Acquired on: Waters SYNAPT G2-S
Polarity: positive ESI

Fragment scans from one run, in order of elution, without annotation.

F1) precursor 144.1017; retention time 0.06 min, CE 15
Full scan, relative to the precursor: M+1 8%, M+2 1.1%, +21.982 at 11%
101.065 20
103.884 35
115.051 27
117.087 24
120.082 33
130.134 32
138.169 36
144.100 100

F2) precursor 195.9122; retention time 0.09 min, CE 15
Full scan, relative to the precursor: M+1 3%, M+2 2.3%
112.077 100
120.944 69
120.954 53
151.922 72
178.184 28

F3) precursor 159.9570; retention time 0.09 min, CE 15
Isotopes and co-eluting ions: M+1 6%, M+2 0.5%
117.936 97
131.049 100

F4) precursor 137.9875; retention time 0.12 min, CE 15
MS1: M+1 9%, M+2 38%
112.145 100
123.831 56

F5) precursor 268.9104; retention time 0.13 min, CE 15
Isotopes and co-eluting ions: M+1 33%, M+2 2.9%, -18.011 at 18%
132.903 100
133.134 55
150.912 66
155.861 50
156.920 72
164.989 74
165.053 95
169.050 58
174.905 64
210.880 79

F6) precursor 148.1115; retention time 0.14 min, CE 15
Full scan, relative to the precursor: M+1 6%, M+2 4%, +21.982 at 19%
118.065 100

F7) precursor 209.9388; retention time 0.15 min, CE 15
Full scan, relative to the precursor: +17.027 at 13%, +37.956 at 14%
136.930 51
149.132 44
149.906 100
150.911 73
150.917 57
151.897 88
151.905 58
152.902 63
160.938 49
167.916 81

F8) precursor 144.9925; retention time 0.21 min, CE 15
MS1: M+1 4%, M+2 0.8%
101.060 63
129.071 100
140.065 77

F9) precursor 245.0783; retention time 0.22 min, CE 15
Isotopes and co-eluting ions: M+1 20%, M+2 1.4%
116.913 53
133.902 97
147.913 50
148.920 62
166.934 100
167.918 66
187.932 59
189.897 56
192.908 88
194.013 56

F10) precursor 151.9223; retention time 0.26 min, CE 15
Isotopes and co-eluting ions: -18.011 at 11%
106.862 48
113.961 45
126.656 100
142.899 90
146.428 48

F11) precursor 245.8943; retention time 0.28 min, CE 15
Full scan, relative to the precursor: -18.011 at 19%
132.905 54
140.082 35
148.919 77
149.906 96
149.914 37
150.914 100
168.928 42
190.936 91
198.937 39
220.101 47

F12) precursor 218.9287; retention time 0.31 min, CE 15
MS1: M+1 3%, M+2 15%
100.063 59
130.076 100
130.907 46
136.932 95
137.818 47
143.075 61
149.002 78
158.884 52
194.115 44
210.881 44

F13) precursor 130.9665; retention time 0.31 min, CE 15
113.962 42
116.062 100
129.290 39

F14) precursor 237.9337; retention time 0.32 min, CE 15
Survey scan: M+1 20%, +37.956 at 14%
104.057 15
131.915 20
132.903 90
133.902 34
133.912 100
149.906 39
150.915 21
151.922 74
156.892 14
177.900 23

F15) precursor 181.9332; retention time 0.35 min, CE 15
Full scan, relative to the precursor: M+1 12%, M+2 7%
100.956 46
114.066 37
126.092 100
145.965 39
149.857 39
163.060 61

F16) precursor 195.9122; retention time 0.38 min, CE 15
100.959 47
132.909 60
139.071 51
139.823 51
143.015 62
151.080 55
153.910 47
167.098 52
177.122 55
189.785 100

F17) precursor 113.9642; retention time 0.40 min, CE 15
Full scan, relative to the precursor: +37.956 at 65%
114.067 100

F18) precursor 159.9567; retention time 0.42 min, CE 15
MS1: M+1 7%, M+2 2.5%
115.968 58
122.148 42
129.071 100
133.101 89
135.042 83

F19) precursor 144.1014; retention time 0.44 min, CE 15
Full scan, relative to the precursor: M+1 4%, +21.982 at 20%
103.054 34
103.080 44
114.896 18
139.994 27
144.099 100

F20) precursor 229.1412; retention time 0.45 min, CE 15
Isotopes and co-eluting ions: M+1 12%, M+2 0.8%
130.911 35
132.902 79
139.863 100
149.907 56
151.040 77
168.079 40
168.805 40
168.922 48
169.917 40
229.141 60

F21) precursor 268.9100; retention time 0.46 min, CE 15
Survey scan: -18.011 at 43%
113.977 65
132.906 44
149.905 40
149.909 45
150.913 57
166.935 100
184.942 68
196.251 59
214.048 45
228.850 43

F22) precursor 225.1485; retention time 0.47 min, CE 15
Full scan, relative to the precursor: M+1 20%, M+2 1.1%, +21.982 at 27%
132.904 59
143.116 11
147.901 11
149.907 100
150.908 14
167.918 21
195.100 21
196.105 17
209.013 13
225.146 16

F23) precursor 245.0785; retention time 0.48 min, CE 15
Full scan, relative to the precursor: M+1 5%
119.086 45
130.909 100
132.902 53
132.907 88
147.924 45
158.898 55
163.004 59
167.915 95
195.915 52
202.851 52

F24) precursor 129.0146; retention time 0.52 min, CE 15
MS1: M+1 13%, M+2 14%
113.026 39
121.172 100

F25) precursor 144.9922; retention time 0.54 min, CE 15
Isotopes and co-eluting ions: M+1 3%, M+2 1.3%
101.022 100
112.007 59
112.921 58
125.017 41
129.015 56
138.984 97

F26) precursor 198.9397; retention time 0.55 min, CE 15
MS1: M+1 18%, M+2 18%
100.976 32
112.924 40
120.029 33
126.973 31
136.042 34
140.918 100
140.984 34
158.928 72
164.954 54
166.962 33

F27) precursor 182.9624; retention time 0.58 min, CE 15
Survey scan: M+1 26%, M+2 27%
100.977 15
109.038 15
125.037 17
125.991 27
126.974 100
127.972 15
148.042 24
151.033 21
158.047 21
163.999 18

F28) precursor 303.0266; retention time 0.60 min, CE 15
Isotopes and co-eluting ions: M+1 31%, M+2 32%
108.965 26
132.837 18
138.973 47
154.968 20
155.982 18
170.947 33
182.964 100
183.963 41
194.930 33
196.987 24

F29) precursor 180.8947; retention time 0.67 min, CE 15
101.020 27
110.057 79
115.152 40
129.831 41
135.887 40
144.043 49
163.171 24
166.885 100
169.982 38

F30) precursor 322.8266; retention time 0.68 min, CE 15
110.870 40
116.047 47
118.084 79
140.067 59
142.950 40
167.994 53
168.048 40
176.046 100
180.907 75
182.079 59

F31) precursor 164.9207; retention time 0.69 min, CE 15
122.090 77
134.061 100
140.845 77

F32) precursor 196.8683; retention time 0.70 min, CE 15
109.989 30
110.073 100
111.073 39
154.046 26
155.050 44

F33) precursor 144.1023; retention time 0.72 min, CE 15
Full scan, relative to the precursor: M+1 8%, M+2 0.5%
102.055 2
144.102 100

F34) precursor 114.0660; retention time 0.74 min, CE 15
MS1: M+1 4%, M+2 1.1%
113.783 1
114.066 100
114.193 1
114.451 1

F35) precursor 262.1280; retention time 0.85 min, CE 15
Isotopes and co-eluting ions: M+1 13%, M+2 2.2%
100.076 58
117.985 57
136.078 70
151.073 49
158.102 58
171.077 77
182.018 100
189.069 60
218.053 77
262.125 79

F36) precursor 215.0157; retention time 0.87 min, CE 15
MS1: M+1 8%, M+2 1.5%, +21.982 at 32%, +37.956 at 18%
112.075 75
112.087 55
113.845 72
115.087 55
123.081 66
132.055 68
153.952 60
161.918 55
170.039 77
198.840 100

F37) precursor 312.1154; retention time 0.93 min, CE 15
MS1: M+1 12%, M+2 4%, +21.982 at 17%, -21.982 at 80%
101.923 15
104.895 11
108.045 13
138.094 11
154.061 14
156.081 13
197.091 18
213.047 100
230.080 11
312.117 46

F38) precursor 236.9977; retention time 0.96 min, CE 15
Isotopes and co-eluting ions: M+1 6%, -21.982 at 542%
118.920 35
124.089 47
128.071 28
144.100 27
147.063 27
154.066 24
179.086 24
193.132 25
196.094 71
196.099 100

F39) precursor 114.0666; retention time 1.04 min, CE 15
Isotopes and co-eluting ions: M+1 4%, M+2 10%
114.065 100

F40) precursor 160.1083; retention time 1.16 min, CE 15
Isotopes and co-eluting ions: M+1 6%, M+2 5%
100.076 61
107.073 44
118.917 33
121.076 100
126.055 33
126.072 28
131.050 39
133.066 87
146.896 50
160.110 28

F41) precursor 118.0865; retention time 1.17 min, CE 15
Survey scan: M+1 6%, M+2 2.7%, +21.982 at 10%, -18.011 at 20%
107.073 100

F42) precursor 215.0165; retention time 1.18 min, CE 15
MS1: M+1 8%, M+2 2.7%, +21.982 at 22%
100.076 81
112.040 66
125.071 66
136.932 100
138.972 70
152.070 68
169.066 64
172.096 79
188.088 64
189.025 72

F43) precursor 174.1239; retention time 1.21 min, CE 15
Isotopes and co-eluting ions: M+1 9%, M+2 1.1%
102.009 66
103.040 40
104.061 38
111.057 36
122.035 44
130.065 100
131.072 49
132.082 99
165.138 48
174.124 81

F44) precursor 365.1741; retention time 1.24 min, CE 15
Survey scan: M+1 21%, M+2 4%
136.076 31
144.103 50
153.024 32
160.040 45
160.074 28
168.083 40
184.898 34
206.043 65
250.051 27
365.174 100

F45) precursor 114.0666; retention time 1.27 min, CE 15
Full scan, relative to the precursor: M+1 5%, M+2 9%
104.160 69
114.067 100

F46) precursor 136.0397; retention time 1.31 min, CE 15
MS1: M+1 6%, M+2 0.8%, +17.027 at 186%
110.060 100
119.032 53
119.050 40
133.892 87

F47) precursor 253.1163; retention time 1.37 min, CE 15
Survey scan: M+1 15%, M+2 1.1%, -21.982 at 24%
121.030 94
132.906 90
136.933 98
152.038 70
165.065 71
165.103 100
166.084 75
195.151 68
224.078 60
240.087 71

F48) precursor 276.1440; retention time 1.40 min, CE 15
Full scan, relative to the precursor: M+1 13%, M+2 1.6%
144.101 73
144.106 51
147.077 37
171.092 75
172.097 45
199.058 62
201.046 100
227.128 42
260.106 49
276.141 48

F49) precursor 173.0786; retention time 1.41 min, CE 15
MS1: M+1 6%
104.019 16
129.047 36
130.066 100
130.121 18
131.082 28
132.047 51
134.038 26
147.059 16
148.072 14
149.020 16

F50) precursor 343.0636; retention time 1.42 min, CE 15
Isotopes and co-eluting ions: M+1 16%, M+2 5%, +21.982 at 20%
114.066 69
131.004 61
155.003 58
156.074 72
164.105 61
166.082 58
167.030 100
224.082 68
287.017 71
327.073 68

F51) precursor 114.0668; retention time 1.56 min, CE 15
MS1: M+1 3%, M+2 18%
114.068 100

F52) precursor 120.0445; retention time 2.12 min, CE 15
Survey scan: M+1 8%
117.070 53
120.044 100

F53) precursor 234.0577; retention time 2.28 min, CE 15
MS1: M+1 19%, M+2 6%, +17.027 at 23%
106.068 73
111.001 55
117.070 55
130.070 100
155.039 65
158.091 65
162.079 58
176.072 77
187.085 62
201.104 70

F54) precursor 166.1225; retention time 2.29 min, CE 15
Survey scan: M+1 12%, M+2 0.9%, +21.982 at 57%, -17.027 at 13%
115.042 58
121.078 64
138.056 48
159.024 97
166.119 100

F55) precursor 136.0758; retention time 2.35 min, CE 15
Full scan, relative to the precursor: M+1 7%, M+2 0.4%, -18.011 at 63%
107.059 47
108.051 60
118.041 67
122.059 100
136.074 64

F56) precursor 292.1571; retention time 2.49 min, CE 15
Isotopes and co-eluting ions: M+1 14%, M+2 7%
103.053 75
103.060 100
112.050 57
120.080 74
121.077 48
123.117 77
202.116 61
233.085 67
251.139 60
292.153 70

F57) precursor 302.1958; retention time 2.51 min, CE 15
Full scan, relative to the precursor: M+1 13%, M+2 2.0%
129.853 6
130.066 26
144.101 26
146.029 5
154.992 4
160.077 4
171.906 4
203.068 8
243.118 8
302.196 100

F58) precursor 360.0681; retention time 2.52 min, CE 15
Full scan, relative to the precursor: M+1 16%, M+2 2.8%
112.036 51
124.076 49
128.003 55
129.072 68
144.045 47
167.065 100
185.068 45
186.106 45
188.071 94
208.097 51

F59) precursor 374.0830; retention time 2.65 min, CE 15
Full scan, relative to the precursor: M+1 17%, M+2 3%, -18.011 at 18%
127.056 64
130.065 80
144.036 51
147.061 68
231.139 63
257.083 54
276.061 51
299.099 62
335.677 78
374.083 100

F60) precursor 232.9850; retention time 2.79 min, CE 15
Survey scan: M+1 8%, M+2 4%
109.027 62
116.062 78
117.074 69
135.146 57
150.960 60
161.095 78
178.036 94
185.096 63
189.105 100
192.802 71

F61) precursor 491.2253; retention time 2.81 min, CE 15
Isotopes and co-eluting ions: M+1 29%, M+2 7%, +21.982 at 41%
163.005 100
170.108 42
189.169 69
244.130 37
248.114 51
263.148 42
277.123 42
315.164 41
329.139 39
363.882 39

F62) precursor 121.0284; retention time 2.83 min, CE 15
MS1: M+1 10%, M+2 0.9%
103.054 88
121.029 100

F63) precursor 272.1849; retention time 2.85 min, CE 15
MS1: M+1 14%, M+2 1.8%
144.101 24
169.880 15
213.114 24
214.115 16
216.088 14
223.948 16
255.180 14
263.759 16
267.844 15
272.182 100

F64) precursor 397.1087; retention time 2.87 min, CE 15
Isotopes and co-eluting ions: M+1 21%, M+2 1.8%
133.100 6
145.100 6
158.061 5
165.091 6
185.112 9
221.078 100
222.081 5
223.066 6
247.124 6
295.678 6

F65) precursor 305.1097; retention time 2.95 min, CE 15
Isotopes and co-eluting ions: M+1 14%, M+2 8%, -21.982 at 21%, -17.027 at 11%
114.968 29
115.981 32
131.070 30
131.089 29
135.067 30
135.080 49
151.060 32
180.069 100
180.102 65
262.176 30

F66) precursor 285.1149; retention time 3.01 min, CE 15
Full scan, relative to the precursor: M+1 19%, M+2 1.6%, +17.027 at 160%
131.086 100
143.085 70
147.080 84
151.008 59
160.004 72
186.074 66
225.044 73
231.091 81
243.030 70
244.053 75

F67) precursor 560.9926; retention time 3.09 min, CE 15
120.057 65
127.170 72
199.019 75
202.969 62
256.128 68
303.172 78
348.132 58
366.091 68
510.561 54
521.238 100

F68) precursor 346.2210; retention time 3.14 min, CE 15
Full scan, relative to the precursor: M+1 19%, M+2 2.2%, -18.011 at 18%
111.029 17
116.063 24
139.111 77
173.098 21
225.091 19
241.137 21
241.146 30
242.122 15
288.129 22
346.221 100

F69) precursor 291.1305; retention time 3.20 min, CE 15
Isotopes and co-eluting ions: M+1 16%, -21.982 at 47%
105.071 53
117.072 55
133.101 65
151.041 46
159.116 74
169.059 58
206.039 73
223.990 56
240.995 46
291.128 100

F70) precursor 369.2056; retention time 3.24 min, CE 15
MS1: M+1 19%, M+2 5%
114.059 63
115.047 65
128.045 65
144.092 68
163.966 100
194.102 54
248.156 57
252.177 59
284.107 56
307.143 62

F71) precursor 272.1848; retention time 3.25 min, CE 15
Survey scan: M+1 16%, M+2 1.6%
128.936 58
130.056 100
131.063 53
145.972 46
156.000 56
160.980 56
169.064 76
171.066 61
176.948 62
185.978 46

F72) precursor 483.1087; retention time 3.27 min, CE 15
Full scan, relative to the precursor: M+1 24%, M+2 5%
177.041 4
221.920 6
247.098 5
269.046 4
289.081 5
307.091 100
308.092 9
308.099 13
382.186 4
461.967 4

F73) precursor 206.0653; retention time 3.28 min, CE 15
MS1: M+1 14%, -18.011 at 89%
103.045 21
115.043 21
115.048 58
116.044 32
118.057 68
130.054 100
131.059 32
132.071 42
142.054 42
170.048 61

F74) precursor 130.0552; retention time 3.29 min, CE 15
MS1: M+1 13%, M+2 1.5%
103.046 17
104.049 18
112.066 16
115.045 49
115.954 25
128.053 90
130.055 100

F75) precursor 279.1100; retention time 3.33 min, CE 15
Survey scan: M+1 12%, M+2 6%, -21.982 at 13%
128.839 40
160.981 33
173.035 56
182.234 33
188.021 44
201.030 100
206.911 31
221.852 46
234.820 33
254.917 37

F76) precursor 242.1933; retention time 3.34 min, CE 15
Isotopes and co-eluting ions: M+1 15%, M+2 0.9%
109.091 15
134.079 12
160.976 17
165.112 15
173.093 16
178.144 14
183.028 20
188.956 12
199.243 12
242.193 100

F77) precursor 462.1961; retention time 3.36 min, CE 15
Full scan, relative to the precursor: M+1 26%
183.104 28
187.050 26
205.038 34
274.105 43
286.181 100
287.100 42
287.186 31
288.105 33
374.038 33
453.857 41

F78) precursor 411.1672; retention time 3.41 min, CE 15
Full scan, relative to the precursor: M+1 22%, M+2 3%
105.063 14
121.092 22
199.006 6
235.149 100
236.151 6
236.157 6
257.036 6
303.957 6
328.394 7
411.168 37

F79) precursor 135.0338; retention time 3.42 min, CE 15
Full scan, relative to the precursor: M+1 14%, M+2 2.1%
102.640 40
107.041 100
109.539 39
113.294 31
121.019 22
122.414 22

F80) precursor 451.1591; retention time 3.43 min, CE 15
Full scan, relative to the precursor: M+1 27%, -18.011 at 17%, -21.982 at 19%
118.058 16
161.967 19
179.972 14
192.004 14
203.056 16
254.024 15
275.139 100
276.141 29
277.156 15
279.170 22

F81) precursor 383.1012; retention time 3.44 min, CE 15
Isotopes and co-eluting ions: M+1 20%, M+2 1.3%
154.066 57
167.129 54
180.092 53
191.025 53
207.087 55
209.100 65
220.881 49
229.091 54
299.161 100
369.041 58

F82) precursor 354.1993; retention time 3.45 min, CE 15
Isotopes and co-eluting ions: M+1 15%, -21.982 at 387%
161.984 36
185.057 35
193.040 100
209.984 36
217.895 34
219.071 38
228.088 55
243.070 39
260.215 45
277.089 57

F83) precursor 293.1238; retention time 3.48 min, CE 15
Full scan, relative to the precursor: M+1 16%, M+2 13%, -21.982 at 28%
102.037 63
120.964 100
157.010 79
161.964 67
162.002 59
163.980 55
166.966 51
193.036 99
204.037 89
210.017 68

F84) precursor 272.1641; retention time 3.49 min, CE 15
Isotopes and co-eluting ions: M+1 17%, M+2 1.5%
107.077 37
127.049 38
130.056 37
144.091 59
147.033 50
169.919 37
175.027 66
176.951 100
176.955 54
213.097 61

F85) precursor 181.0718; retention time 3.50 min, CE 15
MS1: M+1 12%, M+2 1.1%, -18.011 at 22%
100.949 100
111.046 73
117.051 55
124.042 55
126.029 58
133.056 52
145.052 70
148.030 52
151.078 62
166.022 52

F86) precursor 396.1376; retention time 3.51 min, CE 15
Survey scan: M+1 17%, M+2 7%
135.037 51
164.031 48
167.071 77
183.111 55
193.094 57
196.012 68
223.110 100
237.029 64
242.132 49
353.133 81

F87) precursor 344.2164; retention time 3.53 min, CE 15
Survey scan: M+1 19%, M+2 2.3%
119.077 6
123.105 7
144.090 5
147.105 17
157.038 5
165.115 7
198.899 8
288.813 8
332.932 6
344.215 100

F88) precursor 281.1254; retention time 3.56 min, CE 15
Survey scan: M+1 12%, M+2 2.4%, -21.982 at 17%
115.054 100
141.006 47
149.006 40
151.047 44
170.060 79
210.021 37
217.006 37
222.067 39
225.046 51
243.990 38

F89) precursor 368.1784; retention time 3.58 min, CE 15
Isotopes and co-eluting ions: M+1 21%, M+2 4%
133.983 53
143.072 51
165.054 97
170.059 60
170.986 60
187.006 52
192.111 58
199.007 88
268.078 100
319.798 57

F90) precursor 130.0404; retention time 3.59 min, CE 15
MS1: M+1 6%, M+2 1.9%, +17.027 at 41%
103.052 97
105.064 94
110.059 100
115.054 48
116.062 90
117.069 94
118.076 87
119.078 77

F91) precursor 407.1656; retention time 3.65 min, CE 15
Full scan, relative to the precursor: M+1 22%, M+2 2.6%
110.992 14
177.993 14
180.100 14
228.037 18
231.134 100
235.163 18
272.137 13
301.115 15
372.258 12
407.166 14

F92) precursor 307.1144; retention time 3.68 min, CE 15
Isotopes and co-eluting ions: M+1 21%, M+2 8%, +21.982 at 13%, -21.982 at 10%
108.046 40
152.985 24
154.062 46
156.078 60
201.079 42
203.878 21
209.874 89
227.892 44
246.077 20
250.899 100

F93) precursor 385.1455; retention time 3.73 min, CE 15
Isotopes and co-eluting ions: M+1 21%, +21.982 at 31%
109.065 58
147.115 48
150.092 50
162.079 41
209.165 44
211.130 100
211.151 53
221.089 46
236.025 44
328.174 72

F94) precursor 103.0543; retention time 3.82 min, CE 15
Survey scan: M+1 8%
102.046 51
103.054 100

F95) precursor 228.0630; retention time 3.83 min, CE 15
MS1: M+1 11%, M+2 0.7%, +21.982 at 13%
115.054 72
116.050 50
143.086 50
144.975 74
146.071 63
160.049 50
168.084 67
184.099 100
184.992 52
188.013 74

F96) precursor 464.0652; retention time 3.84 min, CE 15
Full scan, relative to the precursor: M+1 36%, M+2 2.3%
121.111 78
147.120 62
151.111 92
155.083 67
206.998 72
228.946 68
289.075 100
289.134 75
291.118 68
335.113 90

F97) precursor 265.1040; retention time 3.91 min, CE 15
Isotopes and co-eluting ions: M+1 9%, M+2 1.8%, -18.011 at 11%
119.038 59
132.903 88
145.100 65
152.004 100
152.919 90
156.890 67
166.082 78
166.933 65
170.104 86
191.080 73

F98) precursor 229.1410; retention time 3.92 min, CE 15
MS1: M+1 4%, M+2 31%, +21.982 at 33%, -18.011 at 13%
106.030 66
123.847 59
132.904 78
141.017 47
147.865 49
155.087 63
185.103 73
194.064 59
227.082 100
229.140 69

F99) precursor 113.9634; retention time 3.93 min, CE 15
105.909 100

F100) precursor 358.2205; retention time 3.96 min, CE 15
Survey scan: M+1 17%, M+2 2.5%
123.119 20
133.101 29
170.083 19
199.087 23
213.097 22
227.114 25
255.113 46
273.122 100
301.113 19
301.121 19
